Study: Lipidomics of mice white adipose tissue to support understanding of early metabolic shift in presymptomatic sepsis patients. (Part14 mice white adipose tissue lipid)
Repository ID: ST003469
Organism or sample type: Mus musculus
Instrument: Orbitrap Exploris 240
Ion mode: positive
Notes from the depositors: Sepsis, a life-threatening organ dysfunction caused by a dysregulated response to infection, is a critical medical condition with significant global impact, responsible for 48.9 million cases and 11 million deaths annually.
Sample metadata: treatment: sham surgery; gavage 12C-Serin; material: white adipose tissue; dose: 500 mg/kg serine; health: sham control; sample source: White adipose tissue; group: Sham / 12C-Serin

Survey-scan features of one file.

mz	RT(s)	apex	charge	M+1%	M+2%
595.137	397	3.8e6	1	53	40
759.588	401	4.1e6	1	42	11
570.547	401	1.7e6	1	38	7
369.352	404	2.6e6	1	31	5
703.575	406	1.2e7	1	45	11
806.569	414	2.7e6	1	51	24
738.647	424	4.9e6	1	46	11
744.260	434	3.0e7	1	69	53
732.554	436	2.9e6	1	48	12
536.165	436	8.0e6	1	48	32
764.523	444	2.0e6	1	46	13
782.569	445	1.1e7	1	49	14
760.201	454	5.0e6	1	70	56
852.230	455	2.8e6	1	85	71
809.589	455	1.8e6	-	-	-
880.262	455	1.6e6	-	-	-
790.538	457	1.8e6	1	47	13
808.585	458	3.4e6	-	-	-
758.569	463	1.1e8	1	48	12
776.232	463	4.9e6	1	71	59
741.195	463	2.9e6	1	72	55
780.551	464	3.2e6	1	45	-
804.264	464	2.2e6	1	65	47
700.234	473	6.5e6	1	66	47
784.585	474	2.6e7	1	50	14
429.373	475	5.5e6	-	-	-
430.380	476	8.7e6	1	29	6
740.522	478	2.3e6	1	43	12
980.333	486	5.8e6	-	-	-
924.270	487	1.8e8	1	88	80
952.301	487	8.6e6	1	86	75
945.199	487	1.7e6	1	85	70
981.333	488	5.7e6	1	94	55
966.316	488	2.4e6	1	87	68
202.078	488	4.0e6	-	-	-
850.251	488	2.1e6	1	78	75
766.538	492	3.2e6	1	43	14
852.230	494	3.9e6	1	76	65
753.613	495	4.9e7	1	44	11
908.293	495	2.5e6	1	76	64
880.261	495	2.2e6	1	87	70
752.607	497	3.2e6	-	-	-
716.522	498	7.2e6	1	43	11
748.528	503	2.4e6	1	47	15
606.509	511	3.1e6	1	38	9
742.538	513	6.5e6	1	46	12
772.585	535	2.4e6	1	49	13
632.525	541	1.4e7	1	44	11
637.480	541	5.8e6	1	42	10
653.454	541	4.0e6	1	42	13
674.572	541	1.7e6	1	46	10
660.556	543	3.2e6	1	43	11
724.528	544	3.7e6	1	46	13
731.606	549	1.5e6	1	47	12
734.569	557	8.6e6	1	45	11
818.279	576	2.1e7	1	78	60
760.585	576	1.3e7	1	48	13
610.184	578	6.0e6	1	56	42
538.519	587	2.4e6	1	42	7
520.509	587	1.7e6	1	38	8
792.554	592	1.5e6	1	53	15
810.601	593	8.7e6	1	54	15
786.601	594	4.1e6	1	50	15
894.187	595	4.7e6	1	85	74
834.220	595	2.0e6	1	80	67
582.509	601	3.3e6	1	37	8
587.465	603	1.6e6	1	38	-
984.236	615	1.6e6	1	88	83
786.601	618	8.3e7	1	48	13
808.583	618	2.5e6	1	49	-
658.541	621	1.8e6	1	42	13
608.525	622	2.7e7	1	42	9
650.572	622	3.1e6	1	45	-
1203.971	622	1.5e6	1	86	34
613.480	622	1.4e7	1	41	10
812.616	622	2.9e6	1	50	16
636.556	623	8.5e6	1	41	9
629.454	623	8.3e6	1	41	14
774.253	630	4.1e6	1	68	58
862.251	631	2.3e6	1	86	65
834.220	633	1.2e7	1	80	67
202.078	635	3.7e6	1	12	-
1041.335	636	1.9e6	1	68	31
998.289	637	1.0e8	1	96	87
768.554	637	5.7e6	1	55	15
1054.352	637	4.0e6	1	102	88
1040.333	637	1.5e6	-	-	-
764.574	638	2.9e6	1	62	-
708.512	638	2.4e7	1	51	12
1026.320	638	7.0e6	1	96	88
706.496	638	1.7e6	1	57	-
736.543	639	6.7e7	1	50	15
663.454	639	2.2e7	1	41	12
680.480	639	1.5e7	1	52	11
750.559	639	1.9e6	-	-	-
722.528	640	8.9e6	1	48	16
701.410	640	2.8e6	1	52	18
1398.989	640	2.9e6	1	97	48
685.436	641	4.0e6	1	46	12
744.553	641	1.5e6	-	-	-
664.579	659	2.1e6	1	17	-
613.480	659	1.9e6	-	-	-
608.525	659	4.3e6	1	45	10
662.572	661	1.9e7	1	45	-
676.588	661	9.1e6	1	49	11
634.540	661	1.1e8	1	43	10
202.078	661	2.3e6	1	13	-
639.496	662	3.5e7	1	44	10
655.470	662	1.9e7	1	45	15
617.514	662	4.2e6	1	42	13
1256.003	662	3.9e6	1	86	40
690.603	662	3.4e6	1	47	12
744.554	664	7.1e6	1	44	12
812.616	665	1.7e6	1	51	15
834.220	691	2.6e6	1	79	69
684.203	742	3.5e6	1	67	50
584.525	756	1.5e6	-	-	-
892.298	759	1.2e7	1	84	71
788.616	765	3.6e6	1	51	14
984.236	786	2.8e6	-	-	-
676.551	788	3.1e6	1	45	14
652.588	790	9.2e6	1	47	13
666.603	790	2.8e6	1	45	-
677.466	790	1.5e6	1	48	-
610.540	790	2.0e8	1	41	9
631.470	790	2.1e7	1	39	12
575.503	790	9.4e6	1	38	7
639.575	790	7.7e6	1	22	-
313.274	790	6.0e6	1	22	-
337.274	790	4.7e6	1	24	-
593.514	790	3.9e6	1	52	-
615.496	791	7.0e7	1	39	9
1208.002	791	1.6e7	1	75	32
774.253	791	4.7e6	1	77	50
667.176	791	1.6e6	1	68	45
1072.308	793	2.3e8	1	104	100
1129.371	793	2.2e7	1	88	59
1128.370	793	1.9e7	-	-	-
202.078	793	1.0e7	1	11	-
1100.338	793	8.7e6	1	98	91
1114.350	793	6.4e6	1	93	78
203.086	793	2.2e6	-	-	-
1113.335	793	2.1e6	-	-	-
772.566	793	2.0e6	-	-	-
803.588	793	1.9e6	-	-	-
750.554	793	1.6e6	-	-	-
801.589	793	1.6e6	-	-	-
1234.018	793	3.0e6	1	71	-
984.236	794	5.2e6	1	96	88
1040.301	794	3.8e6	1	88	101
746.569	795	4.2e6	1	40	-
703.483	795	1.6e6	1	55	-
636.556	795	3.8e8	1	43	9
641.511	795	8.3e7	1	45	11
657.485	795	2.5e7	1	42	19
1260.034	795	1.8e7	1	84	42
678.603	795	1.4e7	1	48	12
601.519	795	1.2e7	1	41	7
619.530	795	1.1e7	1	40	13
848.272	795	9.8e6	1	76	73
339.289	795	4.7e6	1	28	-
692.618	795	3.6e6	1	48	-
662.572	795	2.9e6	1	45	-
664.587	796	2.0e7	1	47	12
849.122	796	1.5e6	-	-	-
790.581	796	1.5e6	-	-	-
702.567	797	1.1e7	1	45	12
758.629	797	3.7e6	1	47	-
730.598	797	1.7e6	1	58	-
707.522	798	2.3e6	-	-	-
744.615	798	1.6e6	1	63	-
536.613	801	6.7e6	1	42	8
638.656	805	2.1e6	1	39	10
565.567	805	2.0e6	1	38	-
1044.204	805	1.9e6	1	101	97
1100.266	805	1.5e6	1	110	107
662.572	807	2.2e6	1	46	-
799.668	807	1.4e6	1	52	13
624.556	808	1.6e6	1	40	-
1012.268	810	1.6e6	1	94	88
786.307	810	1.5e6	-	-	-
985.237	811	6.2e6	1	85	53
984.237	811	6.1e6	-	-	-
1040.299	811	2.8e6	1	95	89
626.536	811	1.7e6	1	39	8
924.270	814	4.9e6	1	88	79
966.317	816	4.2e7	1	92	81
1022.380	816	1.8e6	1	98	86
982.258	816	2.4e6	1	99	-
202.078	818	7.4e6	1	12	-
1174.356	818	5.3e6	1	117	110
1146.326	818	1.7e8	1	111	-
1202.389	818	1.7e7	1	115	-
1188.362	818	4.3e6	1	110	109
813.684	819	2.2e7	1	47	13
678.567	819	1.5e7	1	47	24
652.551	819	1.4e7	1	41	11
683.522	819	6.8e6	1	39	13
657.506	819	5.3e6	1	44	11
699.496	819	4.4e6	1	47	17
673.480	819	3.6e6	1	49	19
708.613	819	3.3e6	1	41	-
694.598	819	2.9e6	1	44	15
735.632	819	2.4e6	1	33	-
835.666	819	2.2e6	1	62	13
1187.352	819	1.8e6	-	-	-
720.614	820	3.4e6	1	58	15
924.270	820	2.4e6	1	87	88
708.512	820	2.2e6	1	50	19
787.669	820	1.5e7	1	52	13
759.222	820	5.1e6	-	-	-
707.601	820	2.0e6	-	-	-
758.222	821	6.5e6	-	-	-
607.470	821	5.1e6	1	39	12
760.221	821	4.0e6	1	51	21
1134.253	821	1.6e6	1	108	95
1192.311	821	1.6e6	1	61	-
591.496	822	1.8e7	1	42	9
1160.002	822	9.6e6	1	73	30
586.541	822	8.2e6	1	40	9
551.503	822	5.2e6	1	43	7
734.629	822	4.8e6	-	-	-
1186.018	824	3.6e6	1	84	33
612.556	825	4.8e7	1	41	9
617.512	825	2.8e7	1	42	9
1212.034	825	1.2e7	1	77	29
633.486	825	8.6e6	1	44	15
577.519	825	4.9e6	1	39	7
654.603	825	4.0e6	1	42	13
595.530	825	2.6e6	1	42	-
313.274	825	2.0e6	1	22	-
641.588	825	1.8e6	1	24	-
668.618	825	1.6e6	1	39	-
732.614	825	1.1e7	1	51	-
922.291	825	7.5e6	1	86	-
680.481	825	2.9e6	1	48	-
1304.060	825	1.5e6	1	97	47
704.582	826	5.2e7	1	48	13
760.645	826	1.8e7	1	55	16
709.539	826	1.4e7	1	47	13
746.630	826	1.0e7	1	52	14
725.512	826	6.7e6	1	53	17
662.572	826	4.8e6	1	51	15
663.454	826	4.1e6	1	53	-
667.528	826	2.5e6	1	48	14
1238.049	827	3.1e6	1	92	32
925.271	827	4.6e6	1	80	50
693.564	827	2.7e6	1	37	9
638.572	828	6.2e7	1	46	10
643.527	828	2.7e7	1	43	10
1264.065	828	5.1e6	1	83	39
680.619	828	4.6e6	1	53	13
666.603	828	4.6e6	1	47	-
603.534	828	3.0e6	1	41	11
339.289	828	2.6e6	1	26	-
1237.178	828	2.6e6	-	-	-
621.545	828	2.0e6	1	39	12
688.610	828	1.8e6	1	36	-
659.501	829	1.0e7	1	48	14
1238.176	832	2.7e6	1	75	-
1176.210	832	2.2e6	1	117	-
1236.177	832	2.1e6	-	-	-
1292.239	832	2.0e6	1	113	-
664.588	834	8.6e6	1	50	-
669.543	834	5.5e6	1	39	8
1026.193	834	3.7e6	1	97	95
685.517	834	2.1e6	1	47	12
646.613	836	3.5e6	1	49	10
668.595	836	2.1e6	1	43	-
736.543	837	1.8e7	1	53	15
1262.381	837	3.0e6	1	111	-
1076.287	837	2.0e6	1	48	32
1075.288	837	1.7e6	-	-	-
1220.345	837	1.3e8	1	118	-
1276.408	837	1.3e7	1	118	-
202.078	837	6.2e6	1	12	-
1248.374	837	3.5e6	1	113	101
1074.287	837	1.6e6	-	-	-
203.086	837	1.4e6	-	-	-
722.528	838	2.1e6	-	-	-
801.684	839	8.6e6	1	49	14
1040.336	839	3.1e7	1	98	87
1096.398	839	2.0e6	1	95	90
718.598	840	2.1e6	1	50	18
564.644	841	3.1e6	1	44	8
860.326	842	1.6e6	1	76	60
1176.210	843	5.7e6	-	-	-
1177.210	843	6.7e6	1	101	72
1232.272	843	2.4e6	1	117	-
675.496	845	1.6e6	1	44	15
654.567	845	6.7e6	1	41	12
710.629	845	2.8e6	1	47	12
659.522	845	2.7e6	1	42	11
696.615	845	1.4e6	1	45	12
1116.243	848	4.5e6	1	111	108
1172.305	848	1.5e6	1	105	107
996.310	849	3.6e6	1	99	87
1176.210	851	3.7e6	1	115	-
1232.273	851	1.9e6	1	106	-
680.583	851	6.3e7	1	47	12
736.645	851	2.2e7	1	51	14
685.538	851	2.0e7	1	45	14
722.630	851	1.3e7	1	47	13
701.512	851	1.2e7	1	43	16
708.611	851	1.2e7	1	48	-
832.240	851	2.8e6	1	77	73
966.226	853	2.0e6	1	93	98
1140.733	853	1.8e6	1	111	26
1294.364	854	8.0e7	1	123	-
706.598	854	4.5e7	1	46	-
711.553	854	1.5e7	1	44	12
762.660	854	1.4e7	1	54	15
1351.427	854	1.4e7	1	107	75
1350.427	854	1.0e7	-	-	-
727.527	854	8.3e6	1	44	19
748.645	854	7.3e6	1	58	14
734.629	854	7.1e6	1	43	-
202.078	854	5.0e6	1	15	-
1323.396	854	3.1e6	1	110	72
1336.398	854	2.5e6	1	117	104
1322.394	854	2.4e6	-	-	-
732.614	854	4.8e6	1	52	-
634.614	854	1.7e6	1	41	-
788.676	855	1.8e6	1	58	29
815.700	856	7.1e6	1	57	15
1216.065	857	1.4e7	1	79	34
619.527	858	2.4e7	1	41	10
614.572	858	1.8e7	1	41	10
579.535	858	9.3e6	1	44	9
635.501	858	6.7e6	1	42	13
647.459	858	3.1e6	1	44	11
656.619	858	2.1e6	1	47	10
1056.275	858	1.5e6	1	84	86
1171.417	859	2.7e6	1	97	71
1170.417	859	2.2e6	-	-	-
1114.354	860	2.1e7	1	101	98
640.588	860	2.0e6	1	47	-
645.543	860	2.1e6	1	39	11
666.603	860	2.0e6	1	42	14
671.559	860	1.5e6	1	44	-
694.598	864	3.0e6	1	43	13
750.661	864	1.4e6	1	52	13
648.629	864	4.1e6	1	45	12
670.611	864	2.7e6	1	47	12
721.718	864	1.8e6	1	49	15
720.614	866	1.9e6	1	52	-
1368.383	868	4.7e7	1	130	-
1425.446	868	8.3e6	1	115	89
1424.446	868	5.9e6	-	-	-
1071.329	868	2.3e6	1	93	61
1070.329	868	2.1e6	-	-	-
1396.411	868	1.7e6	1	121	-
592.676	874	6.3e6	1	43	9
656.582	875	4.5e6	1	44	11
661.538	875	1.8e6	1	46	11
712.644	876	2.4e6	1	52	13
682.598	877	1.8e7	1	43	13
1188.373	877	1.4e7	1	115	-
738.660	877	7.9e6	1	51	12
687.554	877	6.6e6	1	47	12
724.645	877	3.9e6	1	53	13
703.528	877	3.6e6	1	45	21
202.078	877	1.8e6	-	-	-
1244.436	877	1.8e6	1	102	107
708.614	878	1.6e7	1	48	29
764.676	878	7.3e6	1	53	16
713.569	878	6.8e6	1	44	10
729.543	878	3.6e6	1	49	17
750.661	878	3.3e6	1	52	17
736.644	878	2.8e6	1	49	-
734.629	879	5.2e6	1	48	-
790.692	879	2.2e6	1	56	21
739.585	879	2.1e6	1	52	14
1442.402	881	2.5e7	1	141	-
1498.464	881	2.0e6	1	110	-
647.559	888	1.1e7	1	44	10
642.603	888	8.9e6	1	40	11
663.533	888	3.5e6	1	41	15
1272.128	888	3.3e6	1	85	41
607.566	888	1.5e6	1	41	8
1262.393	892	8.5e6	1	118	-
1319.456	892	1.6e6	1	101	76
772.685	898	1.9e7	1	51	15
699.596	898	1.6e7	1	47	12
721.578	898	9.0e6	1	48	14
758.670	898	2.8e6	1	49	12
744.654	899	2.1e6	1	52	18
710.629	901	2.7e6	1	46	15
736.645	902	2.2e6	1	51	25
1336.411	905	5.7e6	1	129	-
788.677	907	1.7e6	1	51	23
1410.430	918	3.5e6	1	135	-
866.724	919	1.7e6	1	64	22
892.739	922	4.4e6	1	63	21
897.695	922	2.0e6	1	67	23
948.802	922	1.8e6	1	75	26
913.668	922	1.8e6	1	63	25
764.676	925	1.6e6	1	52	16
790.692	927	2.4e6	1	51	21
816.708	930	4.2e6	1	60	20
